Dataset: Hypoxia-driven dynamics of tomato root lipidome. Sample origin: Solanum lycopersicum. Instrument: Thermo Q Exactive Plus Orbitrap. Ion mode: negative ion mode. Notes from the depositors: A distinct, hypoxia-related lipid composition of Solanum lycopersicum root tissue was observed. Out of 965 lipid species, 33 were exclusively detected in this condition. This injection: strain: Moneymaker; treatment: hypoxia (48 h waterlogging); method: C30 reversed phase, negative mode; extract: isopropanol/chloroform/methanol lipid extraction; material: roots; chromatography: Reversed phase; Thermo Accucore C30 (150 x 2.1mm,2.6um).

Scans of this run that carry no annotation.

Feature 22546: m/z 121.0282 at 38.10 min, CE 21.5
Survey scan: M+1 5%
67.849 2
71.156 7
94.028 5
121.028 100

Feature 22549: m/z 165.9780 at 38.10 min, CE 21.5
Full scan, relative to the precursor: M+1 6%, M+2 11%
65.029 1
122.031 1
165.978 100

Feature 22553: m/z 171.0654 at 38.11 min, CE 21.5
68.994 7
74.960 28
76.956 47
102.955 13
109.065 11
112.984 100
127.039 9
127.075 88
127.111 11
171.065 40

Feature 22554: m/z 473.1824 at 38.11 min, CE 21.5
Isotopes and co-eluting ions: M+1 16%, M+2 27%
68.994 9
69.034 4
112.984 100
141.057 4
209.145 4

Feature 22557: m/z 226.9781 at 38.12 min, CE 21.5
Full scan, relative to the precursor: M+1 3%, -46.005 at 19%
68.994 9
112.984 100

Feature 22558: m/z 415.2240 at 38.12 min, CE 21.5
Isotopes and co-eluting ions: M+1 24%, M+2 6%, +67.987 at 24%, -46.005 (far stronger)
57.931 43
68.070 43
112.984 82
187.204 48
213.911 100
282.804 49

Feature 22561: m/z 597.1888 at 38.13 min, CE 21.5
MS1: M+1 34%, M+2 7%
70.902 11
100.932 18
112.984 18
115.919 51
158.974 100

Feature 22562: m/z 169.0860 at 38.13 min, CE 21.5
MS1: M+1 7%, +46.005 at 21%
69.033 3
71.049 5
82.055 3
83.049 5
97.065 9
123.080 4
125.060 11
125.096 100
126.100 4
169.086 51

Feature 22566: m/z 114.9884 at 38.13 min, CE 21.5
59.049 5
61.067 5
68.994 100
69.943 11
69.948 31
71.012 5
71.049 6
94.993 5
99.924 36
114.989 12

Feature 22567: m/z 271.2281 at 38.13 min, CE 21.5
68.994 5
82.113 2
112.984 100
226.978 3
271.228 100

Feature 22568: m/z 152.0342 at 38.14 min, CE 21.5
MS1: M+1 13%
70.877 9
78.958 3
108.044 9
109.028 3
122.036 5
124.041 3
136.122 3
139.011 3
146.183 3
152.034 100

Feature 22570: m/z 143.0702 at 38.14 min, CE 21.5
78.109 39
99.044 41
113.925 61
143.070 100

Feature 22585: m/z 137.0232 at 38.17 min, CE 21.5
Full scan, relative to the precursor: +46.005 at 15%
93.033 84
93.044 22
108.020 33
137.023 100

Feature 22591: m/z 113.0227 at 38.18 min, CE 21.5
59.049 3
68.994 100

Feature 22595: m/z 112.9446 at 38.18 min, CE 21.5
57.033 1
59.049 3
68.994 100

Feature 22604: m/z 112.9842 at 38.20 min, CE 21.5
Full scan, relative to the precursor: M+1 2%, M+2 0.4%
59.049 2
68.994 100
112.984 9

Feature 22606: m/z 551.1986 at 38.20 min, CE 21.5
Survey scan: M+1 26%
68.994 10
112.984 100

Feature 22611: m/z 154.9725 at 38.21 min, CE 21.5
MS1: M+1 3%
58.990 12
60.986 27
68.994 16
83.049 2
101.037 3
111.044 2
111.080 3
112.984 100
154.973 2

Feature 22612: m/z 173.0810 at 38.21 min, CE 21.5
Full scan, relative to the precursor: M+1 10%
59.012 6
76.957 4
78.953 7
111.080 54
112.984 11
127.111 4
129.091 5
155.886 4
156.894 6
173.081 100

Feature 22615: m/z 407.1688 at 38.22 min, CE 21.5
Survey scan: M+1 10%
61.896 3
68.994 7
87.106 3
112.984 100
300.985 3

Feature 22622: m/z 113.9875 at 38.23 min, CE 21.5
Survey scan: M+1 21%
57.033 4
59.049 5
68.994 100
69.998 86
113.987 18

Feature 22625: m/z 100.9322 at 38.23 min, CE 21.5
57.033 5
60.027 3
100.932 100

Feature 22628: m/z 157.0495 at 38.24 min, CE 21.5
89.023 45
98.938 38
113.059 59
113.095 6
113.925 100
139.075 5
157.050 20

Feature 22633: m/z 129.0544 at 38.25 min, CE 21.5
61.987 48
66.094 20
71.015 100
85.028 72
101.023 24

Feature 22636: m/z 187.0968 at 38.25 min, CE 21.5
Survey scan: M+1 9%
99.924 3
115.919 3
125.096 48
126.099 3
142.897 12
143.070 2
143.898 15
158.892 16
159.893 25
187.097 100

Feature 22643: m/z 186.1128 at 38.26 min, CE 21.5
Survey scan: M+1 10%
59.012 2
99.924 2
112.984 2
125.096 61
134.941 2
142.094 4
142.897 15
158.892 22
169.085 2
186.113 100

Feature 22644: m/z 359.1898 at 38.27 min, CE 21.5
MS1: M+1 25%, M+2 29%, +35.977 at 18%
68.074 29
112.032 40
112.984 83
233.165 100
252.121 38
295.182 83

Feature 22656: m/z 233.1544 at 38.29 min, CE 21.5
112.984 7
138.999 19
157.884 7
158.892 8
159.893 10
188.942 9
200.865 3
200.939 24
201.940 26
233.153 100

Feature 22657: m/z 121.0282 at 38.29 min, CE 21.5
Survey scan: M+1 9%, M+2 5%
70.951 9
94.028 4
114.028 2
121.028 100

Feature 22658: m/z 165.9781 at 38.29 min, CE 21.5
69.100 1
122.023 2
140.048 2
165.978 100

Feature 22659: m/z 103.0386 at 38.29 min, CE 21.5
51.038 5
57.033 100
59.049 32
61.987 9
103.039 29

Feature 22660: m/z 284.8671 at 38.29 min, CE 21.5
69.983 20
88.906 2
100.898 2
112.984 12
139.077 2
158.890 11
184.022 2
207.967 2
252.877 100
284.866 4

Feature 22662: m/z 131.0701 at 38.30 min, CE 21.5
85.064 32
87.044 100
110.139 11
113.023 14
113.925 20
127.117 9
131.070 61

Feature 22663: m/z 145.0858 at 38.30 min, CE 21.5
83.049 53
99.080 25
99.924 6
100.932 37
101.059 53
115.919 100
116.919 12
127.038 6
145.086 44

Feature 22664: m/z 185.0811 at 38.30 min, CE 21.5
81.042 4
125.096 19
130.900 4
140.899 68
141.091 55
156.894 100
167.070 4
185.081 40

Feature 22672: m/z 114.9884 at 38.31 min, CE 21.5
59.029 4
68.994 100
69.011 36
69.015 70
71.012 9
97.929 5
99.924 24
109.914 3
114.988 10

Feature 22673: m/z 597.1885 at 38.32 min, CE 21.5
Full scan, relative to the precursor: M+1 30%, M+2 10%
64.081 2
68.994 2
100.932 11
112.984 13
115.919 40
158.974 100
199.142 2
442.287 2

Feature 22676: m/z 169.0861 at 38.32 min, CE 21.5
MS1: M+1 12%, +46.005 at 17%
71.049 9
82.878 3
85.065 3
97.064 9
123.080 5
125.023 4
125.059 12
125.096 100
134.077 3
169.086 52

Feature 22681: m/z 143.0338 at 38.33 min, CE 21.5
71.065 100
99.044 22
109.116 24
113.925 38

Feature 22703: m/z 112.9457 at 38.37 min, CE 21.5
59.049 2
68.994 100

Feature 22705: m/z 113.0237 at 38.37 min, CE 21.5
59.049 2
68.994 100

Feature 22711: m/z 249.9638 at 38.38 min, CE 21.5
87.924 17
103.919 100
112.984 82
113.988 57
123.945 30
145.930 23
154.972 35
155.976 34
204.980 75
205.987 25

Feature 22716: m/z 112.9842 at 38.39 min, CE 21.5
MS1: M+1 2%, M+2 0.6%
59.049 2
68.994 100
112.984 9

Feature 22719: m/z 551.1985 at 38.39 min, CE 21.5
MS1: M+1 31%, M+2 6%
68.994 11
112.984 100

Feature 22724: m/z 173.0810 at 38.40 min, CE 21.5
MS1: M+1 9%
59.012 9
70.928 12
99.924 5
111.080 58
115.919 6
125.928 5
129.091 5
155.886 7
156.894 10
173.081 100

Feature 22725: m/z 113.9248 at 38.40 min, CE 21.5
53.026 2
57.033 4
59.049 6
68.994 100
69.998 89
70.905 5
70.909 4
97.930 12
113.925 98

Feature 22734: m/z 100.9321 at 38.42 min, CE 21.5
57.033 1
100.932 100

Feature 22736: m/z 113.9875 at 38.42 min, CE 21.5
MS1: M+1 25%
59.049 5
68.994 100
69.998 88
90.071 3
97.930 27
113.988 15

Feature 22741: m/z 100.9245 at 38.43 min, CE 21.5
57.033 1
71.030 4
83.929 1
100.925 100

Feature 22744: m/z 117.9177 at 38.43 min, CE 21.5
99.924 100
100.924 25
101.923 5
117.918 42

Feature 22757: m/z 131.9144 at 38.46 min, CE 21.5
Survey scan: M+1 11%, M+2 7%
99.924 9
100.932 6
115.919 100

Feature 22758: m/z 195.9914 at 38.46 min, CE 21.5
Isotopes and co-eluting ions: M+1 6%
80.964 20
92.928 8
93.928 8
94.925 15
114.018 43
150.916 5
163.889 7
164.889 5
167.996 10
195.991 100

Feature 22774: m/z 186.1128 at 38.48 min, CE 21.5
85.119 1
99.924 3
115.919 2
125.096 55
140.899 2
142.897 52
156.894 2
158.892 77
169.085 2
186.113 100

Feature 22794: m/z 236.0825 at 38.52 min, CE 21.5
91.930 22
103.919 18
160.885 11
162.892 16
174.008 22
176.024 86
178.040 100
203.940 44
204.940 34
236.082 32

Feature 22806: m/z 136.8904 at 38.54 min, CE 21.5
93.033 8
95.966 2
136.890 100

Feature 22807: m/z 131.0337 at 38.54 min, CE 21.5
59.987 2
82.069 2
85.064 8
87.044 20
97.067 2
98.938 6
99.924 36
113.023 5
113.925 100
131.034 9

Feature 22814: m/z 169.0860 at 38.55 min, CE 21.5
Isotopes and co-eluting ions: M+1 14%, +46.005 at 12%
51.066 3
71.049 11
71.063 18
71.066 3
97.064 6
102.017 3
125.060 12
125.096 100
169.086 38

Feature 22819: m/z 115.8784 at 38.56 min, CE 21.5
70.338 11
99.924 100

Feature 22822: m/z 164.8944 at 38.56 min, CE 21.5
78.106 2
83.111 1
96.959 9
121.028 7
140.009 2
159.191 1
160.995 1
164.895 100

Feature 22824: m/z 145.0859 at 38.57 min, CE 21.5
57.903 1
83.048 3
99.924 6
100.932 91
101.932 11
115.919 100
116.919 11
116.927 4
124.007 1
145.085 3

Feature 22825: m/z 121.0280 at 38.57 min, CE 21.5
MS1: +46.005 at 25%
70.670 21
94.028 7
104.262 3
121.028 100

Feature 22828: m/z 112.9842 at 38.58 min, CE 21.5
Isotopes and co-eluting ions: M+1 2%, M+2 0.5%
59.049 1
68.994 100
71.066 1
112.984 10

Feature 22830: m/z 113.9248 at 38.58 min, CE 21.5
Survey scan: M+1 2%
59.049 1
60.059 1
68.994 12
69.998 10
70.028 1
97.930 12
113.925 100

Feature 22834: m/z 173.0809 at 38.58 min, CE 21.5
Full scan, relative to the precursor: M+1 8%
59.012 6
99.924 5
111.080 67
115.919 4
116.927 5
129.091 4
131.081 8
145.034 5
155.886 4
173.081 100

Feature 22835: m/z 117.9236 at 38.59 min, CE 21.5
99.924 34
100.924 10
101.923 2
101.929 1
117.927 100

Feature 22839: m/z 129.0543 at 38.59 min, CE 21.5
84.937 37
85.028 77
97.930 23
99.924 100
100.932 16
101.964 19
129.055 25

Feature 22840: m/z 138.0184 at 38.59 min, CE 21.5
108.020 8
138.018 100

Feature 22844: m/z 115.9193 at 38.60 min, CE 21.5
70.447 2
99.924 13
115.919 100

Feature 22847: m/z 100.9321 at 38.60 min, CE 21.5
99.924 23
100.899 1
100.925 25
100.932 100

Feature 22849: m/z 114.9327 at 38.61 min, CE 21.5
63.934 1
68.994 3
71.049 1
97.930 11
99.924 54
114.933 100

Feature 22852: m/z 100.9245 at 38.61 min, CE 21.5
71.099 5
100.925 100

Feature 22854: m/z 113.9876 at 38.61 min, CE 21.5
68.994 58
69.998 53
70.884 10
70.888 9
74.104 4
97.930 100
105.073 3
113.988 9

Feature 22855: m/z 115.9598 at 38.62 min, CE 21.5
99.924 100

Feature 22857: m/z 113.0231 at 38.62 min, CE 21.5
59.049 1
68.994 100

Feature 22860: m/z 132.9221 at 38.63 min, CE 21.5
100.932 10
115.919 100
116.919 4
132.922 20

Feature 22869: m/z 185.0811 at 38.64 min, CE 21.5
99.924 4
116.926 2
123.080 4
125.096 7
140.899 59
141.091 20
156.894 100
185.081 15

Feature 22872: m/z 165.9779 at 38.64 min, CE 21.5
139.883 3
145.840 3
160.813 3
165.978 100

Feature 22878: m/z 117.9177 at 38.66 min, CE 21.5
99.924 100
100.924 25
101.923 9
117.918 60

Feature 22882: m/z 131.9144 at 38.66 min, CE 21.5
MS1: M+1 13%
99.924 7
100.932 5
115.919 100

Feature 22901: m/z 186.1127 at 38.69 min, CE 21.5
71.030 5
71.034 3
99.924 5
125.096 55
142.897 30
158.892 41
169.086 3
186.113 100

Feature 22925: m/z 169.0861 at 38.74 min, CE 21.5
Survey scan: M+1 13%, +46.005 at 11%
62.909 3
62.922 3
71.049 10
71.072 3
77.089 3
96.006 3
97.065 8
125.060 8
125.096 100
169.086 37

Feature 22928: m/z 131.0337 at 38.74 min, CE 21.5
82.029 3
85.064 11
87.044 26
98.938 9
99.924 32
113.925 100
131.033 9

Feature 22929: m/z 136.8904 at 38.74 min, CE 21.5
71.060 3
71.064 6
92.918 2
93.033 12
99.037 1
100.878 2
136.890 100

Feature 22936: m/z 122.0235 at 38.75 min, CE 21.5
70.996 9
71.100 27
82.062 7
86.934 7
94.028 42
122.024 100

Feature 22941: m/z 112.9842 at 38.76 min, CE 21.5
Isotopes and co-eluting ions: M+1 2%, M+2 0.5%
68.994 100
70.925 1
112.984 9

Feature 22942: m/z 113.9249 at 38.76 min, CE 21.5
52.029 1
56.906 1
68.994 9
69.998 9
97.930 12
113.925 100

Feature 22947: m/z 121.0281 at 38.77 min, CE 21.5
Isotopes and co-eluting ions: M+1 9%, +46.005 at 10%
51.863 3
70.182 5
70.186 30
88.329 4
94.028 5
121.028 100

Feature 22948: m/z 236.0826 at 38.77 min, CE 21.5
91.930 33
103.919 25
145.930 14
174.008 35
176.024 87
178.040 100
190.927 13
203.940 18
204.940 28
236.084 16

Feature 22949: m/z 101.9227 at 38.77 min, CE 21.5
99.924 100
101.923 94

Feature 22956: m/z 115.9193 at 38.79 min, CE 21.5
70.450 1
99.924 12
115.919 100

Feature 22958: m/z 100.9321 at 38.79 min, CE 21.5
83.929 1
100.932 100

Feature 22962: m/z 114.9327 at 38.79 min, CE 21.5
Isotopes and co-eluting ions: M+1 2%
58.986 1
68.994 2
97.930 8
99.924 69
114.933 100

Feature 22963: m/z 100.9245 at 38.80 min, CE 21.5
99.924 27
100.899 1
100.925 25
100.932 100

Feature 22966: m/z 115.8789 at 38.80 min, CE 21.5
99.924 100
115.879 5

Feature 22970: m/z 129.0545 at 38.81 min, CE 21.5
85.028 79
99.924 100
101.023 47
129.054 41

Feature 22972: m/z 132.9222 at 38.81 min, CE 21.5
100.932 10
115.919 100
116.920 4
132.922 18

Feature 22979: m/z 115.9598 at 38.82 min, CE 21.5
99.924 100
115.957 5

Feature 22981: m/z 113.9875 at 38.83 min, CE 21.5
68.994 77
69.998 63
97.930 100
113.988 11

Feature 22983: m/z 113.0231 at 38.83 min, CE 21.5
59.049 1
68.994 100

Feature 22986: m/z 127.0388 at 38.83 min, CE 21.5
71.202 28
71.207 100
71.211 56
75.241 33
83.049 63
92.369 28
93.860 27
110.437 28
112.360 28
127.039 44
